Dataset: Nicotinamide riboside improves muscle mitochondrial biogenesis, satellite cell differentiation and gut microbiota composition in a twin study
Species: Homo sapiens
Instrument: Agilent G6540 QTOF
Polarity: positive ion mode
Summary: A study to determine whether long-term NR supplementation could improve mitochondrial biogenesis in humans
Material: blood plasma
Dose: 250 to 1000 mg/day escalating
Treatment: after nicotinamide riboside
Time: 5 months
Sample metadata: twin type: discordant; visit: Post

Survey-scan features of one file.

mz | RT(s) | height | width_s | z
1514.116 | 42 | 3.9e4 | 2 | 1
754.539 | 42 | 3.1e4 | 2 | 1
184.074 | 42 | 2.9e4 | 4 | 1
1512.104 | 42 | 6.7e3 | 2 | 1
125.000 | 42 | 5.7e3 | 3 | -
716.558 | 42 | 3.4e3 | 3 | 1
1500.130 | 42 | 2.9e3 | 2 | 1
719.574 | 42 | 2.7e3 | 3 | -
272.258 | 42 | 2.6e3 | 2 | -
732.555 | 43 | 3.2e5 | 2 | 1
730.539 | 43 | 1.2e5 | 2 | 1
706.538 | 43 | 4.2e4 | 2 | 1
1490.115 | 43 | 2.8e4 | 2 | 1
195.123 | 43 | 2.7e4 | 3 | 1
400.343 | 43 | 1.9e4 | 2 | 1
704.523 | 43 | 1.7e4 | 2 | 1
818.593 | 43 | 1.6e4 | 3 | 1
1488.101 | 43 | 1.1e4 | 2 | 1
398.327 | 43 | 9.8e3 | 2 | 1
816.574 | 43 | 8.5e3 | 6 | 1
720.560 | 43 | 7.2e3 | 2 | 1
826.593 | 43 | 5.9e3 | 4 | 1
1556.133 | 43 | 5.0e3 | 4 | -
388.255 | 43 | 4.4e3 | 2 | -
212.150 | 43 | 4.2e3 | 4 | -
476.307 | 43 | 3.5e3 | 2 | -
432.281 | 43 | 3.3e3 | 2 | -
520.335 | 43 | 3.3e3 | 2 | -
828.607 | 43 | 3.0e3 | 4 | -
1582.140 | 43 | 3.0e3 | 2 | -
344.228 | 43 | 2.8e3 | 2 | -
370.296 | 43 | 7.3e4 | 2 | 1
790.561 | 43 | 4.9e4 | 4 | 1
800.581 | 43 | 3.8e4 | 2 | 1
185.129 | 43 | 3.5e4 | 2 | 1
798.566 | 43 | 3.2e4 | 2 | 1
802.595 | 43 | 2.9e4 | 2 | 1
372.311 | 43 | 2.0e4 | 2 | 1
358.296 | 43 | 1.4e4 | 2 | 1
678.507 | 43 | 1.2e4 | 2 | 1
822.566 | 43 | 1.0e4 | 3 | 1
824.578 | 43 | 7.6e3 | 5 | 1
122.097 | 43 | 7.2e3 | 14 | 1
316.213 | 43 | 6.1e3 | 3 | -
1534.132 | 43 | 4.8e3 | 2 | 1
394.297 | 43 | 4.8e3 | 2 | -
564.360 | 43 | 2.9e3 | 2 | -
126.091 | 43 | 2.7e3 | 3 | -
1509.108 | 43 | 2.2e3 | 2 | 1
585.271 | 44 | 1.6e5 | 3 | 1
774.566 | 44 | 1.4e5 | 2 | -
368.280 | 44 | 2.9e4 | 3 | 1
1342.833 | 44 | 2.3e4 | 2 | 1
776.573 | 44 | 2.1e4 | 4 | -
750.543 | 44 | 1.7e4 | 2 | 1
1366.831 | 44 | 7.1e3 | 2 | 1
392.281 | 44 | 6.7e3 | 2 | -
151.097 | 44 | 6.2e3 | 4 | -
570.309 | 44 | 4.9e3 | 2 | -
858.585 | 44 | 4.3e3 | 4 | 1
389.163 | 44 | 4.0e3 | 2 | -
1391.836 | 44 | 3.1e3 | 2 | 1
846.544 | 44 | 3.1e3 | 8 | 1
378.782 | 44 | 2.9e3 | 2 | -
581.240 | 44 | 2.5e3 | 2 | -
168.124 | 44 | 2.4e3 | 2 | -
356.280 | 44 | 1.1e4 | 4 | 1
724.526 | 44 | 1.0e4 | 3 | 1
583.255 | 44 | 4.5e3 | 2 | 1
726.540 | 44 | 4.1e3 | 3 | 1
174.149 | 44 | 3.9e3 | 2 | -
722.513 | 44 | 3.6e3 | 2 | 1
856.570 | 44 | 3.3e3 | 5 | 1
344.280 | 45 | 6.1e4 | 2 | 1
812.544 | 45 | 8.3e3 | 5 | 1
840.573 | 45 | 6.1e3 | 5 | 1
767.571 | 45 | 4.7e3 | 4 | -
842.589 | 45 | 4.4e3 | 4 | 1
831.561 | 45 | 4.2e3 | 4 | -
136.112 | 45 | 4.1e3 | 16 | -
854.556 | 45 | 3.1e3 | 7 | 1
599.390 | 45 | 2.3e3 | 2 | -
342.265 | 46 | 6.4e4 | 3 | 1
764.523 | 46 | 1.6e4 | 2 | 1
838.559 | 46 | 9.4e3 | 4 | 1
366.265 | 46 | 7.4e3 | 4 | 1
438.379 | 46 | 4.8e3 | 154 | -
821.553 | 46 | 2.3e3 | 4 | -
814.559 | 46 | 1.3e4 | 5 | 1
193.098 | 46 | 1.1e4 | 3 | -
740.524 | 46 | 7.4e3 | 3 | 1
138.128 | 46 | 4.8e3 | 3 | -
797.553 | 46 | 4.3e3 | 5 | -
828.540 | 46 | 3.0e3 | 7 | 1
330.264 | 47 | 5.1e3 | 4 | 1
139.050 | 47 | 3.2e3 | 4 | -
340.249 | 48 | 6.3e3 | 4 | -
650.442 | 48 | 2.6e3 | 3 | 1
284.295 | 48 | 3.3e3 | 19 | 1
663.454 | 48 | 2.8e3 | 19 | 1
716.524 | 48 | 2.2e3 | 4 | -
316.249 | 49 | 1.8e5 | 4 | 1
153.066 | 49 | 1.5e5 | 4 | 1
328.249 | 49 | 3.3e4 | 3 | 1
156.139 | 49 | 2.4e3 | 5 | -
291.146 | 50 | 1.7e4 | 3 | 1
338.342 | 50 | 1.2e4 | 34 | 1
140.144 | 50 | 4.1e3 | 3 | -
146.082 | 50 | 3.3e3 | 3 | -
136.040 | 51 | 9.7e3 | 3 | -
338.234 | 51 | 4.1e3 | 4 | 1
174.149 | 51 | 5.2e4 | 3 | 1
284.171 | 51 | 1.8e4 | 2 | 1
267.144 | 51 | 9.0e3 | 2 | 1
198.128 | 51 | 2.9e3 | 38 | -
490.353 | 51 | 2.1e3 | 4 | 1
314.233 | 52 | 6.8e4 | 4 | 1
190.144 | 52 | 3.7e3 | 3 | -
183.113 | 52 | 3.6e3 | 2 | -
303.236 | 52 | 3.3e3 | 2 | -
223.118 | 52 | 2.7e3 | 2 | -
172.134 | 52 | 2.2e3 | 3 | -
116.071 | 52 | 2.6e3 | 5 | -
138.093 | 52 | 2.2e3 | 3 | -
442.353 | 53 | 3.7e3 | 4 | 1
124.112 | 53 | 3.6e3 | 2 | -
601.266 | 53 | 2.4e3 | 5 | 1
312.217 | 54 | 1.8e4 | 4 | 1
184.170 | 54 | 8.7e3 | 3 | 1
347.088 | 54 | 6.7e3 | 3 | 1
160.097 | 54 | 6.7e3 | 3 | -
310.311 | 54 | 4.4e3 | 37 | -
125.107 | 54 | 2.8e3 | 10 | -
146.082 | 54 | 2.7e3 | 2 | -
96.044 | 54 | 2.7e3 | 2 | -
172.956 | 54 | 2.2e3 | 12 | -
300.215 | 55 | 6.2e3 | 5 | -
129.102 | 55 | 6.0e3 | 3 | -
371.327 | 55 | 3.4e3 | 3 | -
448.306 | 55 | 2.7e3 | 3 | 1
811.669 | 55 | 3.3e4 | 5 | 1
813.683 | 55 | 2.0e4 | 5 | 1
809.653 | 55 | 6.7e3 | 4 | 1
799.669 | 55 | 5.1e3 | 5 | 1
416.337 | 55 | 3.4e3 | 3 | -
182.986 | 55 | 2.6e3 | 17 | -
288.217 | 56 | 1.3e5 | 3 | 1
785.654 | 56 | 1.8e4 | 4 | 1
362.151 | 56 | 4.5e3 | 4 | 1
308.165 | 56 | 3.2e3 | 3 | -
358.259 | 56 | 2.6e3 | 6 | 1
408.368 | 56 | 2.4e3 | 43 | -
310.202 | 57 | 5.8e4 | 4 | 1
783.635 | 57 | 4.3e3 | 5 | -
414.321 | 57 | 3.3e3 | 4 | 1
150.058 | 57 | 1.2e4 | 2 | 1
759.633 | 57 | 6.4e3 | 4 | -
86.060 | 57 | 4.5e3 | 2 | -
276.197 | 57 | 3.9e3 | 4 | -
190.144 | 57 | 3.5e3 | 3 | -
757.622 | 58 | 9.0e3 | 6 | -
922.010 | 58 | 6.1e3 | 19 | 1
121.051 | 58 | 4.6e3 | 18 | -
412.306 | 58 | 2.4e3 | 4 | 1
755.607 | 58 | 2.2e3 | 4 | 1
666.334 | 59 | 7.9e3 | 3 | 1
146.981 | 59 | 4.7e3 | 19 | -
116.107 | 59 | 3.9e3 | 2 | -
103.955 | 59 | 2.9e3 | 18 | -
144.982 | 59 | 9.3e3 | 18 | -
274.184 | 59 | 3.9e3 | 4 | -
388.306 | 60 | 7.0e3 | 3 | 1
727.575 | 60 | 6.6e3 | 5 | 1
228.196 | 60 | 3.3e3 | 18 | -
729.591 | 60 | 3.9e4 | 4 | 1
731.605 | 60 | 2.0e4 | 5 | 1
343.296 | 60 | 8.5e3 | 4 | 1
386.290 | 60 | 8.3e3 | 3 | 1
717.590 | 60 | 4.0e3 | 5 | 1
350.327 | 60 | 2.6e3 | 19 | -
394.353 | 61 | 4.4e3 | 155 | -
384.276 | 62 | 2.4e3 | 4 | -
121.072 | 62 | 4.9e3 | 3 | -
703.575 | 63 | 1.8e5 | 5 | 1
286.202 | 63 | 1.3e5 | 4 | 1
61.040 | 63 | 2.8e4 | 3 | -
793.466 | 63 | 2.2e3 | 5 | 1
701.560 | 63 | 1.0e5 | 5 | 1
184.074 | 63 | 3.1e3 | 6 | -
180.066 | 63 | 3.0e3 | 4 | -
689.559 | 64 | 1.6e4 | 4 | 1
468.389 | 64 | 2.5e3 | 50 | -
675.544 | 65 | 5.4e4 | 4 | 1
673.529 | 66 | 1.4e4 | 4 | 1
432.311 | 66 | 6.2e3 | 5 | 1
414.301 | 66 | 5.0e3 | 4 | 1
452.394 | 66 | 2.6e3 | 155 | -
494.358 | 66 | 2.3e3 | 4 | 1
360.274 | 67 | 6.7e3 | 4 | 1
220.118 | 67 | 4.9e3 | 2 | -
450.322 | 67 | 3.3e3 | 3 | 1
647.512 | 68 | 6.4e3 | 4 | 1
358.259 | 68 | 3.3e3 | 3 | 1
284.186 | 68 | 2.9e3 | 4 | 1
120.065 | 68 | 2.6e3 | 3 | -
139.050 | 69 | 9.8e3 | 2 | 1
260.186 | 70 | 2.5e4 | 3 | 1
192.159 | 70 | 1.7e4 | 3 | 1
508.376 | 70 | 4.5e3 | 4 | 1
506.360 | 71 | 4.3e3 | 4 | 1
228.196 | 71 | 2.7e3 | 17 | 1
568.340 | 72 | 1.2e4 | 4 | 1
570.353 | 72 | 3.8e3 | 4 | 1
544.340 | 73 | 4.3e4 | 4 | 1
130.159 | 73 | 4.3e3 | 40 | 1
494.361 | 73 | 2.3e3 | 5 | 1
546.354 | 73 | 2.1e4 | 3 | 1
548.368 | 73 | 2.3e3 | 4 | -
524.371 | 74 | 1.7e5 | 4 | 1
480.345 | 74 | 5.0e4 | 4 | 1
144.982 | 74 | 9.1e3 | 17 | 1
103.955 | 74 | 2.8e3 | 16 | -
522.356 | 75 | 2.0e5 | 4 | 1
542.324 | 75 | 1.1e4 | 4 | 1
592.470 | 76 | 3.2e3 | 4 | 1
510.355 | 76 | 1.1e4 | 4 | 1
118.123 | 76 | 2.6e3 | 3 | -
520.341 | 77 | 3.1e5 | 3 | 1
508.340 | 77 | 2.3e3 | 4 | 1
332.243 | 78 | 2.6e4 | 3 | 1
1015.673 | 78 | 1.5e4 | 2 | 1
552.402 | 78 | 5.3e3 | 3 | 1
534.296 | 78 | 4.3e3 | 3 | 1
478.330 | 78 | 3.4e3 | 4 | 1
586.235 | 78 | 2.3e3 | 4 | 1
496.341 | 79 | 9.4e5 | 3 | 1
991.672 | 79 | 2.9e4 | 3 | 1
518.323 | 79 | 1.2e4 | 4 | 1
572.369 | 79 | 7.7e3 | 4 | 1
568.340 | 79 | 1.3e5 | 3 | 1
550.386 | 79 | 1.7e4 | 3 | 1
1063.671 | 79 | 7.2e3 | 2 | 1
564.438 | 79 | 2.7e3 | 3 | 1
494.324 | 80 | 2.5e4 | 4 | 1
1039.672 | 80 | 6.2e3 | 4 | 1
538.387 | 80 | 3.8e3 | 4 | 1
272.187 | 80 | 2.2e3 | 2 | -
544.341 | 81 | 3.2e5 | 4 | 1
1019.703 | 81 | 5.5e3 | 4 | 1
1091.701 | 81 | 3.0e3 | 4 | 1
536.371 | 81 | 2.8e3 | 5 | 1
1087.671 | 81 | 2.7e3 | 4 | 1
289.048 | 81 | 1.4e4 | 4 | 1
482.325 | 81 | 5.7e3 | 4 | 1
158.104 | 81 | 3.7e3 | 6 | -
1089.686 | 81 | 2.5e3 | 5 | 1
114.067 | 82 | 2.1e6 | 4 | 1
227.126 | 82 | 1.1e6 | 3 | 1
546.355 | 82 | 1.1e5 | 4 | 1
1067.703 | 82 | 1.4e4 | 4 | 1
86.072 | 82 | 9.9e3 | 4 | 1
524.372 | 82 | 1.0e6 | 4 | 1
302.197 | 82 | 4.1e3 | 3 | 1
1045.720 | 83 | 5.3e4 | 3 | 1
158.155 | 83 | 4.1e3 | 4 | -
522.357 | 84 | 1.7e6 | 4 | 1
542.325 | 84 | 8.1e4 | 3 | 1
246.171 | 84 | 2.6e4 | 4 | 1
1065.687 | 84 | 1.0e4 | 4 | 1
504.346 | 84 | 2.4e3 | 4 | 1
1043.704 | 84 | 6.0e4 | 4 | 1
1063.672 | 84 | 7.4e3 | 4 | 1
280.155 | 84 | 6.3e3 | 3 | -
560.310 | 84 | 2.8e3 | 4 | 1
510.357 | 85 | 9.9e4 | 4 | 1
1041.687 | 85 | 8.8e4 | 3 | 1
468.309 | 85 | 1.5e4 | 4 | 1
585.272 | 85 | 1.4e4 | 2 | 1
1031.703 | 85 | 5.7e3 | 3 | 1
1061.655 | 85 | 4.7e3 | 3 | 1
520.340 | 85 | 2.6e6 | 3 | 1
1039.672 | 85 | 1.4e5 | 3 | 1
1029.689 | 85 | 9.7e3 | 2 | -
1104.600 | 85 | 5.1e3 | 2 | 1
502.330 | 85 | 3.6e3 | 4 | 1
558.295 | 85 | 3.4e3 | 4 | 1
1037.654 | 86 | 5.6e3 | 4 | 1
794.964 | 86 | 2.2e3 | 2 | 2
1015.673 | 87 | 3.6e5 | 3 | 1
1511.001 | 87 | 5.6e3 | 3 | 1
1043.133 | 87 | 3.7e3 | 3 | 1
1534.998 | 87 | 2.9e3 | 3 | 1
496.340 | 87 | 6.1e6 | 4 | 1
991.673 | 87 | 7.0e5 | 3 | 1
508.373 | 87 | 2.9e4 | 4 | 1
184.074 | 87 | 2.2e4 | 5 | 1
1487.001 | 87 | 7.8e3 | 3 | 1
1003.700 | 87 | 5.3e3 | 3 | -
1005.696 | 87 | 4.3e3 | 4 | 1
1031.132 | 87 | 4.3e3 | 3 | 2
258.110 | 87 | 3.0e3 | 5 | -
782.967 | 87 | 2.7e3 | 4 | 2
478.329 | 88 | 1.1e4 | 4 | 1
142.087 | 88 | 6.4e3 | 6 | 1
1019.133 | 88 | 5.3e3 | 4 | 1
125.000 | 88 | 4.7e3 | 7 | -
1018.127 | 88 | 4.4e3 | 2 | -
166.063 | 88 | 2.9e3 | 4 | -
518.323 | 88 | 6.1e4 | 4 | 1
1013.655 | 88 | 1.5e4 | 4 | 1
534.295 | 88 | 8.9e3 | 4 | 1
770.964 | 88 | 5.0e3 | 4 | 2
523.300 | 88 | 3.3e3 | 4 | 1
1044.583 | 88 | 3.2e3 | 4 | 1
596.262 | 88 | 2.4e3 | 5 | 1
989.656 | 89 | 3.1e4 | 3 | 1
595.255 | 89 | 2.6e3 | 5 | -
494.325 | 90 | 2.7e5 | 4 | 1
977.660 | 90 | 5.4e3 | 4 | 1
482.325 | 90 | 7.1e4 | 4 | 1
202.180 | 90 | 1.9e4 | 3 | 1
516.306 | 90 | 2.4e3 | 4 | 1
482.358 | 92 | 6.4e4 | 3 | 1
319.165 | 92 | 3.9e3 | 3 | -
526.431 | 92 | 3.2e3 | 113 | -
266.139 | 92 | 3.1e3 | 3 | 1
137.046 | 92 | 5.9e4 | 3 | 1
250.105 | 92 | 3.8e3 | 2 | 1
286.103 | 92 | 3.4e3 | 3 | -
181.083 | 92 | 2.6e3 | 5 | -
632.183 | 92 | 2.2e3 | 4 | -
154.062 | 92 | 2.2e3 | 3 | -
338.342 | 93 | 5.6e3 | 104 | 1
284.295 | 93 | 3.2e3 | 108 | -
468.309 | 94 | 1.0e5 | 3 | 1
247.145 | 94 | 6.0e4 | 3 | 1
188.071 | 94 | 5.2e3 | 3 | -
244.155 | 95 | 3.5e3 | 3 | 1
490.290 | 95 | 2.2e3 | 4 | 1
257.151 | 98 | 3.0e3 | 4 | -
130.109 | 98 | 4.1e4 | 3 | 1
151.144 | 98 | 3.1e4 | 2 | 1
76.076 | 98 | 2.9e4 | 3 | 1
166.073 | 98 | 9.3e3 | 3 | 1
258.109 | 99 | 3.4e3 | 3 | -
112.051 | 99 | 2.5e3 | 2 | -
304.212 | 101 | 3.3e4 | 4 | 1
232.154 | 103 | 5.5e4 | 4 | 1
181.053 | 103 | 4.6e3 | 3 | -
143.118 | 103 | 2.2e3 | 4 | -
526.293 | 104 | 2.3e3 | 4 | 1
243.184 | 104 | 2.3e3 | 2 | -
502.292 | 106 | 2.7e3 | 4 | 1
177.102 | 106 | 1.2e4 | 3 | 1
160.076 | 106 | 9.5e3 | 3 | 1
144.982 | 106 | 8.7e3 | 108 | -
160.133 | 112 | 3.0e3 | 4 | -
312.131 | 112 | 2.6e3 | 4 | -
478.293 | 113 | 4.0e3 | 4 | 1
271.093 | 114 | 5.0e3 | 4 | 1
243.135 | 114 | 3.3e3 | 5 | 1
540.366 | 114 | 2.7e3 | 4 | 1
240.102 | 116 | 5.4e3 | 5 | -
228.196 | 117 | 2.9e3 | 104 | -
548.273 | 118 | 3.2e3 | 4 | 1
526.293 | 119 | 2.0e4 | 4 | 1
528.306 | 120 | 3.3e3 | 4 | 1
502.293 | 121 | 1.8e4 | 4 | 1
524.274 | 121 | 3.1e3 | 4 | 1
512.335 | 123 | 1.3e4 | 6 | 1
504.306 | 123 | 2.9e3 | 6 | 1
482.324 | 124 | 6.9e3 | 4 | 1
265.119 | 125 | 6.1e4 | 4 | 1
287.100 | 125 | 1.7e4 | 4 | 1
480.308 | 125 | 1.1e4 | 4 | 1
309.156 | 125 | 8.6e3 | 4 | -
151.096 | 125 | 2.4e3 | 107 | -
146.980 | 126 | 4.5e3 | 104 | -
303.074 | 126 | 3.3e3 | 4 | -
478.293 | 129 | 2.4e4 | 4 | 1
500.274 | 129 | 4.3e3 | 5 | 1
298.114 | 130 | 2.7e3 | 4 | 1
454.293 | 132 | 9.3e3 | 4 | 1
476.276 | 133 | 3.6e3 | 5 | 1
663.454 | 133 | 2.2e3 | 105 | -
130.061 | 134 | 3.9e3 | 4 | -
160.133 | 135 | 1.1e5 | 4 | 1
218.139 | 135 | 6.9e4 | 4 | 1
121.051 | 136 | 8.3e3 | 104 | -
138.055 | 138 | 3.7e3 | 4 | 1
310.311 | 139 | 3.9e3 | 106 | -
103.955 | 139 | 2.6e3 | 104 | -
137.071 | 144 | 4.0e4 | 4 | 1
276.183 | 154 | 3.8e3 | 3 | -
160.133 | 154 | 3.4e3 | 5 | 1
496.421 | 169 | 2.2e3 | 101 | -
627.534 | 170 | 3.5e3 | 6 | 1
118.086 | 183 | 4.6e3 | 107 | 1
150.113 | 184 | 3.3e3 | 5 | -
84.911 | 188 | 3.7e3 | 4 | -
